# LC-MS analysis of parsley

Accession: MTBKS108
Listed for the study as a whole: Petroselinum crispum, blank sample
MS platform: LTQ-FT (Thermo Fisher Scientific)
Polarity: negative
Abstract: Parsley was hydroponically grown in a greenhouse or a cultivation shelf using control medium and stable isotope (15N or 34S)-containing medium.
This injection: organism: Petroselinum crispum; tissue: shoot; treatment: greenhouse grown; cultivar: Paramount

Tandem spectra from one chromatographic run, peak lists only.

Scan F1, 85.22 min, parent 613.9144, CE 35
Tall: [595.3234]
Medium: [594.1611 569.3868 568.7124 567.7245 551.6229 549.6180 526.3419 499.2320 497.3209 493.8728 485.5593 479.3745 466.8997 455.1343 431.2076 429.3305 389.2491 377.3931 371.3020 345.3884 342.8911 329.0783 277.2154]
Short: [579.6274 577.3870 555.2934 554.5864 539.4870 529.2714 517.3315 511.1654 433.3884 409.3331 358.3188 246.8330]

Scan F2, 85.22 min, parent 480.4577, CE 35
Tall: [255.3073]
Short: [464.2507 462.9460 461.9643 452.2575 451.1459 437.2443 435.4911 434.1207 418.6678 378.2213 338.9872 331.1830 283.2176 280.9634 218.9094 169.0495]

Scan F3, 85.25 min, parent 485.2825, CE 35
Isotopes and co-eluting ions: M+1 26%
Tall: [470.3348 469.3134 421.3762 280.1524]
Medium: [429.3347 428.2509 422.4185]
Short: [471.4707 467.2975 456.4131 455.2893 430.4395 427.3325 413.3564 386.3133 372.2513 281.1616 265.1782]

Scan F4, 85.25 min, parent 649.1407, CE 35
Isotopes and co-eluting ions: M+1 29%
Tall: [605.2778]
Medium: [631.4969 589.4803]
Short: [630.4392 613.3459 591.8502 585.3284 568.2984 563.6114 494.8620 462.2529 452.4465 369.1968 347.2161 337.0116 312.3695 311.2598 269.0444]

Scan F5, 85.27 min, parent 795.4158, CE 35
Tall: [730.9912]
Medium: [749.5829 633.4459]
Short: [777.3760 750.9424 748.9576 731.6168 713.5191 709.4944 651.4832 563.1780 545.3876 252.9759]

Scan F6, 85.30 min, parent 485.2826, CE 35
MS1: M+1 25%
Tall: [470.2862 469.3316 421.3414 280.1135]
Medium: [471.3828 429.3013 428.2711 427.4410 422.3914]
Short: [467.3682 455.3461 430.3715 413.2133 386.1704 372.3207 281.2001]

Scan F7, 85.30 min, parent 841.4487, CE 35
Tall: [591.2138 397.1218]
Medium: [805.8008 763.4448 757.2435 647.2528 629.2142 608.9057 379.1697]
Short: [823.2482 822.3023 809.2413 797.4980 779.4326 778.7326 739.4366 725.2588 709.4702 628.4154 611.3432 609.6789 595.0038 593.2359 583.7859 563.2446 537.0009 507.1288 499.3113 498.5131 485.0867 479.1578 441.7384 414.8688 411.1406 391.1042 304.9940]

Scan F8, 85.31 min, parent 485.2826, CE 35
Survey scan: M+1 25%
Tall: [471.2630 470.3445 469.5090]
Medium: [430.2079 429.2727 428.3074 422.3927 421.6809 281.1836 280.1024]
Short: [472.2146 468.2256 456.3891 450.2201 442.0457 440.2503 431.2757 427.1734 423.4726 372.2174]

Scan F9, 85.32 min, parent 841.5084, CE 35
Tall: [647.0969 609.2535 591.2710 397.2474 379.0541]
Medium: [805.7206 795.3487 777.0711 756.8578 628.9460 415.1624 249.3061]
Short: [823.6489 822.9334 821.2247 807.4209 796.9142 765.1929 763.0380 761.1306 751.4623 750.4271 697.6092 665.1229 655.7056 587.1787 577.3207 563.1157 501.4425 449.3964 429.1489 399.7333 360.9724 287.0278 269.1688 266.8730]

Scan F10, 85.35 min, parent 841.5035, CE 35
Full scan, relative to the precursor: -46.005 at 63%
Tall: [629.1476 609.2585 591.2141 397.3178]
Medium: [822.7132 779.1761 646.8517 415.4628 379.0976]
Short: [823.4484 821.0323 809.8536 805.8580 801.3119 800.0945 798.9559 797.2092 795.1774 777.0126 757.0998 749.3004 745.2704 675.6315 666.5865 647.4733 634.5783 582.7731 581.0954 571.3859 537.0627 485.6537 411.5007 337.2520 305.2605 253.0435 249.3083]

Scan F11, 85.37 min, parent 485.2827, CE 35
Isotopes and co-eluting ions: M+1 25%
Tall: [471.3715 470.3903 422.3783]
Medium: [469.7144 468.0327 430.3555 429.3151 428.3199 281.1649 280.1649]
Short: [472.4152 468.6974 456.2278 442.2768 441.0582 440.0714 431.2354 427.3607 423.4431 421.4909 414.2456 387.3709 282.1837]

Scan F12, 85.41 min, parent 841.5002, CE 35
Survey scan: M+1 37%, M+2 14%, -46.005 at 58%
Tall: [806.0862 795.9404 609.6212 592.2812 591.2438]
Medium: [824.3963 810.5574 808.3484 807.3028 788.2778 780.4150 758.1203 717.9304 714.1500 678.6531 648.3215 647.2582 629.1836 610.4783 608.7816 589.0272 487.5586 435.3370 398.3881 397.2491 379.9804 379.2174 371.0104 336.0266 312.3279 297.1808 279.1804]
Short: [779.7838 604.0568 512.1621 415.3967]

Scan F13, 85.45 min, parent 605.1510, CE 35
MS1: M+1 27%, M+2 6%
Tall: [563.2570 269.0783]
Medium: [545.2145 473.2137]
Short: [587.3449 455.0457 443.1165 311.1171]

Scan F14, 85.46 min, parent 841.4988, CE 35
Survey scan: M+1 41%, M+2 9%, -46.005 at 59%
Tall: [647.0550 610.3539 592.0991 591.2391 380.2438]
Medium: [824.6622 795.8079 780.5058 776.7418 764.6071 740.3300 732.4109 647.8972 623.5223 609.5087 606.3421 605.6605 576.6624 541.3731 523.4556 499.2631 472.4658 416.1369 398.0544 397.1691 378.9814]
Short: [804.4437 782.7755 719.3378 690.1938 686.2798 592.7813 481.6766 404.9499 310.1830 259.1776]

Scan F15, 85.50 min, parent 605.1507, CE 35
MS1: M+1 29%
Tall: [563.1917 269.0666]
Medium: [545.2285 473.1402]
Short: [455.0387 443.1832 311.1287]

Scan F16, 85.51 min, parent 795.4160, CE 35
Tall: [731.0892]
Medium: [749.4957 633.4703 545.1989 309.2354 253.0221]
Short: [774.8832 759.3827 750.9445 748.7363 735.0032 713.5018 709.6428 651.3666 559.3329 485.2119 327.3231 291.2877]

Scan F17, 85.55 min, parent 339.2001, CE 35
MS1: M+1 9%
Tall: [182.9978]
Medium: [321.3103 295.2812 184.0597]
Short: [323.1738 297.1991 281.2363 278.8675 277.0698 275.2945 268.2740 239.0840 226.1675 225.0110 197.0591 170.0695]

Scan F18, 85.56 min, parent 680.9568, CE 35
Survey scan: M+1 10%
Tall: [636.2720]
Medium: [663.5150 662.6325 651.7407 644.3329 635.1251 634.2737 623.4173 620.3187 606.2845 596.8310 593.3829 587.4699 563.3364 507.1842 448.9791 431.1207 387.4006 381.1570 369.2964 360.7410 331.1170 315.3289 281.1057 269.1118]
Short: [631.2922 617.4471 548.3393 531.3964 522.1535 508.5337 455.4681 360.0711 343.9875 320.0067 318.8458]

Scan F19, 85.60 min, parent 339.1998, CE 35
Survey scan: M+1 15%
Tall: [182.9678]
Medium: [321.2026 295.2783]
Short: [323.3367 279.2070 277.2130 275.2874 239.1800 226.0812 225.0274 196.9743 183.9521 169.9902]

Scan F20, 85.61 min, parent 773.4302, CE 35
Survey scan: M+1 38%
Tall: [741.6617 729.0385 709.1381 696.4153 516.0541]
Medium: [768.6884 755.4398 754.8316 753.0999 745.0786 737.4694 727.5258 713.6299 712.8961 710.3221 705.7416 701.0408 699.2768 695.1593 692.5228 676.9098 670.9919 615.7448 606.3192 593.4344 587.6002 580.9539 533.4767 507.3798 456.2738 451.3163 398.9222 387.1406 285.1882]
Short: [657.3599 441.1631]

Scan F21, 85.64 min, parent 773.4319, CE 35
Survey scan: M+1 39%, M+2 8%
Tall: [739.4946 729.2757 726.8961 573.2324 525.3839]
Medium: [769.3118 756.6838 755.5651 754.0723 737.3392 727.7682 711.7104 710.8585 710.1379 685.3347 683.6593 676.4803 643.8431 642.5931 623.4923 593.3276 578.4752 563.2596 535.0198 530.3661 518.5692 505.0162 469.2285 445.2643 442.1420 427.3008 323.0521 291.0586 225.2723]
Short: [441.2296 437.3082]

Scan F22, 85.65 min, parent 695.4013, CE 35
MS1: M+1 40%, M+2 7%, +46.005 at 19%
Tall: [631.0224]
Medium: [677.2468 463.3425 441.4884]
Short: [675.1158 660.6005 655.1422 650.6819 649.1367 563.0204 537.2974 503.4130 462.2653 461.3903 445.1323 415.4436 225.2670]

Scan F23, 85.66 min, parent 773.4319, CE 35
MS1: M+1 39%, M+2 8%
Tall: [728.4467]
Medium: [757.8422 756.3377 755.0068 742.0659 738.3535 730.2408 714.1883 701.5297 700.3716 693.7892 692.8025 604.8895 537.6988 535.0474 490.3948 485.9818 436.0071 431.1008 412.2208 393.2291 292.2359]
Short: [767.8914 722.9171 616.0717 574.0387 556.6873 544.1547 536.3590 440.2739 359.2505 351.2866 325.8638 317.0233 280.2845 236.2671]

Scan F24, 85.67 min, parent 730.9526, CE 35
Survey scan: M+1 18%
Tall: [711.8242 694.6738 685.1393 614.3845 561.9102 531.1470 493.7286 281.0444]
Medium: [688.1348 686.6136 683.6381 677.6849 671.5646 670.4545 667.4342 666.2534 658.1011 646.9458 626.2342 625.2012 615.8120 596.5576 593.0201 578.1119 519.0542 503.0474 479.3042 469.0386 448.2626 392.2043 380.9829 368.9741 331.1700 272.0997 269.0321 241.2818]

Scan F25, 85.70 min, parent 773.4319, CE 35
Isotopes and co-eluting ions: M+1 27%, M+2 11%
Tall: [755.0148 728.4731 714.3553]
Medium: [755.8822 740.0662 738.3130 732.2989 730.2737 711.2786 670.2142 542.9492 535.8784 529.5969]
Short: [756.5623 754.1771 687.9633 677.9636 656.4880 632.2462 614.0751 603.3840 586.1032 580.3903 548.1188 521.1822 493.2700 479.0450 444.5380 443.4520 381.0051 343.2997 297.2031]

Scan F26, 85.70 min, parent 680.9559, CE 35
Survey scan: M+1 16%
Tall: [664.3094 662.7085 644.7402 637.4365 636.7130 636.1062 633.9512 616.7552 480.5123 469.0627 447.6689 381.1016 318.9363 280.9229]
Medium: [661.0372 619.3719 607.7514 603.2573 601.1882 595.1251 592.7501 591.1114 511.4599 509.4453 499.2433 477.3069 472.4686 465.5197 434.9380 430.8066 403.2673 373.2197 331.0770 312.8605 223.9924 211.1640]

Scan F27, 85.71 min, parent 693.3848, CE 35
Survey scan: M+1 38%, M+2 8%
Tall: [461.3015]
Medium: [675.3695 443.3174 393.2079 253.1355 249.2701 225.0815 207.1605]
Short: [665.3030 663.9761 657.8430 648.6568 647.1456 633.7557 631.7631 626.7234 608.4421 603.3527 551.0378 531.4401 485.1306 471.0875 457.3696 456.1722 418.1595 389.7102 365.0062 343.2126 299.0786 239.1081 221.2713]

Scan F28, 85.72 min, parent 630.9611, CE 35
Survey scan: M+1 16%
Tall: [584.7698 563.1982 562.2581 474.3499 431.0546 381.1725 319.1191 281.1423]
Medium: [612.4023 589.7182 586.0125 585.3913 570.6764 551.8688 545.2766 542.4356 535.2888 487.1803 479.1582 471.2261 467.4069 461.6880 425.0598 402.2216 384.2322 351.2495 331.0642 288.6915 280.2082 268.9902 218.9742 199.2526]
Short: [573.4606 403.4915 357.4308 255.2992]

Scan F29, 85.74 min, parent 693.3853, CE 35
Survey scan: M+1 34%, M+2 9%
Tall: [461.3282]
Medium: [443.2443 253.1761 249.1244]
Short: [675.4295 673.1531 665.9750 657.3719 647.1832 588.3295 539.6829 531.3699 462.2038 457.4305 413.3714 395.1487 343.0264 339.2964 299.1922 281.2767 277.1492 225.0996 207.1957]

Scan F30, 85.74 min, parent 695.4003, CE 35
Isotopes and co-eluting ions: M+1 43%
Tall: [678.7747 677.6939 652.2535 631.9304 463.2556 442.4495]
Medium: [688.4582 676.4150 660.2411 634.3010 632.6230 616.4145 599.8353 550.1381 539.4407 538.4191 530.3890 514.4917 497.7838 473.5496 464.3234 461.1313 459.2754 447.3579 441.4161 423.4937 416.2175 415.3978 373.3317 334.1843]
Short: [689.4927 591.5779 537.3102 524.6152 445.4019 390.7536]

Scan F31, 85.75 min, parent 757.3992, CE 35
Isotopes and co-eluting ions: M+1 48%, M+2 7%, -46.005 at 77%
Tall: [738.1578 669.0120 595.2437 587.2719 581.6403 563.4583 562.4750 519.2501 471.1309]
Medium: [749.3004 739.7816 729.1874 727.0062 715.7029 711.6735 710.7844 695.5032 694.8348 679.2315 672.9128 636.7180 613.1597 583.3991 547.8138 527.2606 523.2562 507.1487 458.4628 427.7245 417.1673 342.9494 282.2584 280.2152 251.1158]

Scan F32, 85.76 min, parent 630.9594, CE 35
Tall: [563.2982 546.2258 430.9234 369.1199 280.0713]
Medium: [613.2468 612.3795 611.2247 585.1492 572.3458 570.7156 547.2752 486.3864 485.4210 483.5240 478.5763 433.5007 430.1644 409.3591 381.9998 381.0961 368.2636 331.2242 319.1077 281.0473 219.0940 200.1689 199.0255]
Short: [602.5040 569.7723 567.6917 501.2496 496.3279 359.8094 343.4259 289.1420]

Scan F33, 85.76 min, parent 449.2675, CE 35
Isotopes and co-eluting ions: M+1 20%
Tall: [281.2887]
Short: [432.3452 431.2318 405.2678 403.4004 389.2950]

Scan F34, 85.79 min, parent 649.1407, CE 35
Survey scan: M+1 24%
Tall: [605.2446]
Short: [631.4188 627.2092 613.3681 606.2777 603.7889 587.9222 575.4103 503.3464 479.2201 469.1103 444.3813 439.2159 413.2358 321.3372 284.1787]

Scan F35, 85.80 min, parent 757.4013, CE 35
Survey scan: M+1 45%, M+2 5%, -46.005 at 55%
Tall: [738.1121 729.3641 716.5081 712.9240 710.6517 696.9149 694.8091 649.8255 607.1464 476.4029 473.0276 386.9168 242.0850]
Medium: [736.8303 717.1500 697.5263 673.7174 664.9964 657.3903 633.0871 631.2772 603.2849 601.3646 593.4236 587.3852 577.2103 539.1342 527.3793 513.2398 507.0835 429.4380 412.5037 405.1471 341.3672 293.2296 291.1137]

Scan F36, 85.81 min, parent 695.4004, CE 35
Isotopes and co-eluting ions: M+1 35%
Tall: [678.5859 677.8763 652.2068 632.1153 463.4139 442.4691]
Medium: [660.0194 635.7817 591.6605 537.1923 493.3038 478.5815 464.4567 459.4393 441.2309 439.3856 424.9886 424.3107 344.2073 229.1838 209.2435]
Short: [657.2859 653.0135 649.3239 620.1822 614.5928 611.6202 605.8393 595.4927 485.0874 457.6540 446.3296 433.4869 295.2032 249.2878 226.0856]

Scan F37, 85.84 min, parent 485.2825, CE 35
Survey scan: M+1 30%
Tall: [470.3912 469.3463 280.1010]
Medium: [429.2887 428.2375 421.3993]
Short: [471.3728 467.5010 466.8569 455.2729 439.1717 430.4105 427.2345 422.4153 413.3256 386.2980 281.2282 265.1201 249.1184]

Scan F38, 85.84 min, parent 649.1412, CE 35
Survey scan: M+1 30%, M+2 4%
Tall: [605.2167]
Medium: [631.3239]
Short: [621.3546 613.4498 606.1190 604.5782 603.5401 602.5561 594.5770 588.9858 583.1644 575.5654 565.0654 533.1823 487.7415 485.3694 415.0554 400.3160 353.3907 313.1942 309.3664]

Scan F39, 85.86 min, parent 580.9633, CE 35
Tall: [563.4969 562.6624 545.1685 537.0657 534.2911 381.1546 331.0199 281.0208]
Medium: [564.5174 562.0125 561.2390 536.3047 523.5051 520.7478 518.4601 496.4028 487.2737 479.3809 465.4763 431.0535 409.2979 396.1343 387.9163 344.2674 342.3380 341.0629 323.1077 318.7596 271.2590 270.2270 269.1705 251.9398 239.1759 169.0319]
Short: [453.1753 234.9686]

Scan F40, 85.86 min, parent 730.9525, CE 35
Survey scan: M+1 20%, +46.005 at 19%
Tall: [713.2325 710.6331 687.0551 684.4873 623.2286 479.1570 419.1809 381.0779 281.0712]
Medium: [714.0798 712.2611 699.2537 694.6526 687.7053 674.9094 662.3356 633.8762 615.4415 614.3614 605.2673 600.8268 563.1489 559.6111 530.9407 481.0385 469.4037 457.2093 453.1599 431.1311 368.8932 365.9434 331.0303 279.2614 263.1174 253.3151 215.0714]
